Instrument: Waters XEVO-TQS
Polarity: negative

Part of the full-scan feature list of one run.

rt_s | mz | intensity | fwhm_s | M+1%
322 | 183.643 | 6.4e6 | 84 | -
322 | 462.577 | 6.1e6 | 12 | -
322 | 166.809 | 5.8e6 | 69 | -
322 | 166.425 | 5.8e6 | 47 | -
322 | 586.683 | 5.7e6 | 29 | -
322 | 462.257 | 4.4e6 | 14 | -
322 | 276.706 | 4.3e6 | 14 | -
324 | 366.761 | 2.4e7 | 73 | -
324 | 585.787 | 1.8e7 | 45 | -
324 | 254.816 | 1.7e7 | 8 | -
324 | 236.639 | 1.7e7 | 20 | -
324 | 236.831 | 1.7e7 | 20 | -
324 | 366.313 | 1.5e7 | 69 | -
324 | 236.895 | 1.5e7 | 18 | -
324 | 254.688 | 1.5e7 | 8 | -
324 | 255.072 | 1.5e7 | 10 | -
324 | 255.008 | 1.5e7 | 8 | -
324 | 236.575 | 1.5e7 | 20 | -
324 | 254.752 | 1.5e7 | 10 | -
324 | 254.880 | 1.4e7 | 12 | -
324 | 237.023 | 1.3e7 | 12 | -
324 | 236.447 | 1.3e7 | 37 | -
324 | 236.383 | 1.3e7 | 24 | -
324 | 254.560 | 1.3e7 | 8 | -
324 | 228.574 | 1.2e7 | 104 | -
324 | 254.944 | 1.1e7 | 10 | -
324 | 236.959 | 1.1e7 | 20 | -
324 | 231.070 | 1.1e7 | 20 | -
324 | 237.087 | 1.0e7 | 16 | -
324 | 348.904 | 9.4e6 | 69 | -
324 | 236.319 | 9.0e6 | 61 | -
324 | 231.134 | 8.2e6 | 14 | -
324 | 231.199 | 6.6e6 | 14 | -
324 | 462.705 | 5.8e6 | 8 | -
324 | 349.160 | 5.7e6 | 49 | -
324 | 462.449 | 5.2e6 | 10 | -
324 | 260.705 | 4.6e6 | 31 | -
326 | 228.958 | 1.4e7 | 110 | -
326 | 228.702 | 1.2e7 | 118 | -
326 | 348.776 | 1.2e7 | 51 | -
326 | 228.510 | 1.1e7 | 80 | -
326 | 349.032 | 8.8e6 | 71 | -
326 | 257.185 | 8.6e6 | 35 | -
326 | 184.027 | 6.6e6 | 90 | -
326 | 396.140 | 5.3e6 | 12 | -
328 | 247.008 | 2.5e7 | 14 | -
328 | 246.944 | 2.0e7 | 27 | -
328 | 247.072 | 1.9e7 | 16 | -
328 | 246.368 | 1.3e7 | 31 | -
328 | 228.766 | 1.3e7 | 114 | -
328 | 229.086 | 1.1e7 | 108 | -
328 | 348.968 | 1.0e7 | 71 | -
328 | 162.457 | 4.9e6 | 18 | -
328 | 290.851 | 4.9e6 | 14 | -
328 | 290.915 | 4.5e6 | 14 | -
330 | 246.560 | 2.5e7 | 16 | -
330 | 246.688 | 2.2e7 | 16 | -
330 | 246.816 | 2.2e7 | 27 | -
330 | 246.624 | 2.1e7 | 16 | -
330 | 246.496 | 2.1e7 | 16 | -
330 | 246.880 | 1.9e7 | 16 | -
330 | 113.301 | 1.7e7 | 102 | -
330 | 246.432 | 1.7e7 | 16 | -
330 | 247.136 | 1.4e7 | 16 | -
330 | 474.866 | 1.3e7 | 8 | -
330 | 474.610 | 1.2e7 | 14 | -
330 | 474.418 | 1.1e7 | 8 | -
330 | 246.304 | 1.0e7 | 22 | -
330 | 247.200 | 9.1e6 | 14 | -
330 | 474.930 | 8.1e6 | 12 | -
330 | 183.579 | 7.8e6 | 80 | -
330 | 229.214 | 7.2e6 | 63 | -
330 | 228.318 | 6.6e6 | 75 | -
330 | 253.152 | 6.3e6 | 45 | -
330 | 180.890 | 5.7e6 | 20 | -
330 | 162.649 | 4.9e6 | 16 | -
332 | 397.100 | 2.2e7 | 86 | -
332 | 294.692 | 1.0e7 | 8 | -
332 | 294.564 | 9.5e6 | 10 | -
332 | 294.756 | 8.5e6 | 8 | -
332 | 243.039 | 5.8e6 | 12 | -
332 | 166.617 | 5.5e6 | 92 | -
334 | 228.894 | 1.2e7 | 82 | -
334 | 242.719 | 1.1e7 | 8 | -
334 | 242.911 | 9.7e6 | 14 | -
334 | 242.847 | 9.0e6 | 16 | -
334 | 217.885 | 8.3e6 | 10 | -
334 | 243.103 | 8.2e6 | 8 | -
334 | 228.382 | 7.7e6 | 82 | -
334 | 242.463 | 7.2e6 | 8 | -
336 | 269.218 | 1.9e7 | 6 | -
336 | 497.076 | 1.9e7 | 10 | -
336 | 312.933 | 1.7e7 | 10 | -
336 | 268.257 | 1.7e7 | 8 | -
336 | 228.638 | 1.2e7 | 114 | -
336 | 217.693 | 1.1e7 | 8 | -
336 | 410.669 | 1.1e7 | 12 | -
336 | 217.629 | 1.0e7 | 8 | -
336 | 410.541 | 1.0e7 | 108 | -
336 | 217.949 | 9.6e6 | 8 | -
336 | 410.605 | 9.3e6 | 18 | -
336 | 218.013 | 8.9e6 | 8 | -
336 | 410.285 | 8.6e6 | 14 | -
336 | 133.143 | 6.6e6 | 82 | -
336 | 412.717 | 6.0e6 | 8 | -
336 | 410.157 | 5.2e6 | 10 | -
339 | 257.505 | 8.7e6 | 41 | -
339 | 255.968 | 8.2e6 | 41 | -
339 | 183.515 | 7.4e6 | 84 | -
341 | 257.377 | 7.5e6 | 57 | -
341 | 233.055 | 7.2e6 | 14 | -
341 | 446.576 | 7.1e6 | 8 | -
341 | 253.920 | 6.5e6 | 35 | -
343 | 280.610 | 1.5e7 | 18 | -
343 | 397.164 | 1.5e7 | 90 | -
343 | 280.866 | 1.5e7 | 27 | -
343 | 280.482 | 1.2e7 | 18 | -
343 | 280.995 | 1.2e7 | 18 | -
343 | 280.418 | 1.1e7 | 20 | -
343 | 280.354 | 9.5e6 | 20 | -
343 | 397.292 | 6.4e6 | 77 | -
343 | 446.448 | 5.2e6 | 8 | -
345 | 280.674 | 1.6e7 | 18 | -
345 | 280.546 | 1.4e7 | 18 | -
345 | 280.738 | 1.4e7 | 20 | -
345 | 280.802 | 1.3e7 | 24 | -
345 | 281.058 | 9.6e6 | 24 | -
345 | 236.191 | 9.5e6 | 16 | -
345 | 236.127 | 9.0e6 | 20 | -
345 | 281.187 | 8.9e6 | 8 | -
345 | 257.249 | 7.6e6 | 53 | -
345 | 180.826 | 7.4e6 | 8 | -
345 | 253.216 | 7.3e6 | 49 | -
345 | 253.856 | 6.9e6 | 33 | -
345 | 340.455 | 6.9e6 | 8 | -
345 | 281.122 | 6.6e6 | 18 | -
345 | 324.518 | 4.9e6 | 33 | -
347 | 280.930 | 1.1e7 | 18 | -
347 | 340.711 | 9.8e6 | 8 | -
347 | 235.935 | 9.7e6 | 8 | -
347 | 524.534 | 8.2e6 | 8 | -
347 | 296.292 | 8.1e6 | 18 | -
347 | 235.743 | 7.9e6 | 8 | -
347 | 280.290 | 7.0e6 | 18 | -
347 | 180.506 | 6.4e6 | 29 | -
347 | 235.999 | 6.3e6 | 8 | -
347 | 340.775 | 6.1e6 | 8 | -
347 | 136.599 | 5.2e6 | 12 | -
349 | 180.762 | 7.4e6 | 12 | -
349 | 180.634 | 6.5e6 | 10 | -
351 | 146.968 | 1.7e7 | 8 | -
351 | 146.840 | 1.5e7 | 8 | -
351 | 146.648 | 1.4e7 | 8 | -
351 | 146.584 | 1.4e7 | 8 | -
351 | 146.776 | 1.4e7 | 8 | -
351 | 146.904 | 1.4e7 | 8 | -
351 | 146.712 | 1.1e7 | 8 | -
351 | 147.032 | 9.8e6 | 8 | -
351 | 157.465 | 6.9e6 | 12 | -
351 | 134.231 | 5.7e6 | 29 | -
353 | 362.921 | 2.3e7 | 6 | -
353 | 540.407 | 1.2e7 | 8 | -
353 | 135.063 | 9.2e6 | 24 | -
355 | 396.268 | 2.0e7 | 92 | -
355 | 134.423 | 1.1e7 | 39 | -
355 | 260.321 | 7.6e6 | 10 | -
355 | 157.657 | 6.8e6 | 18 | -
357 | 346.856 | 2.0e7 | 33 | -
357 | 346.984 | 2.0e7 | 24 | -
357 | 310.309 | 1.6e7 | 49 | -
357 | 347.048 | 1.5e7 | 35 | -
357 | 330.919 | 1.4e7 | 12 | -
357 | 330.727 | 1.3e7 | 10 | -
357 | 260.513 | 1.3e7 | 12 | -
357 | 330.598 | 1.3e7 | 12 | -
357 | 330.854 | 1.3e7 | 10 | -
357 | 309.029 | 1.2e7 | 8 | -
357 | 260.769 | 1.2e7 | 47 | -
357 | 260.833 | 1.2e7 | 63 | -
357 | 260.641 | 1.1e7 | 61 | -
357 | 330.982 | 1.1e7 | 12 | -
357 | 330.534 | 1.1e7 | 14 | -
357 | 330.662 | 1.1e7 | 16 | -
357 | 260.961 | 1.1e7 | 67 | -
357 | 310.181 | 1.1e7 | 12 | -
357 | 330.470 | 1.1e7 | 14 | -
357 | 330.790 | 1.0e7 | 12 | -
357 | 260.449 | 1.0e7 | 12 | -
357 | 260.577 | 9.7e6 | 16 | -
357 | 292.771 | 9.7e6 | 10 | -
357 | 330.406 | 9.4e6 | 14 | -
357 | 310.245 | 9.4e6 | 143 | -
357 | 331.047 | 8.4e6 | 12 | -
357 | 261.089 | 8.1e6 | 31 | -
357 | 292.963 | 7.1e6 | 8 | -
357 | 292.899 | 6.9e6 | 12 | -
359 | 346.664 | 2.4e7 | 31 | -
359 | 346.600 | 2.1e7 | 33 | -
359 | 346.792 | 2.1e7 | 33 | -
359 | 346.920 | 2.0e7 | 18 | -
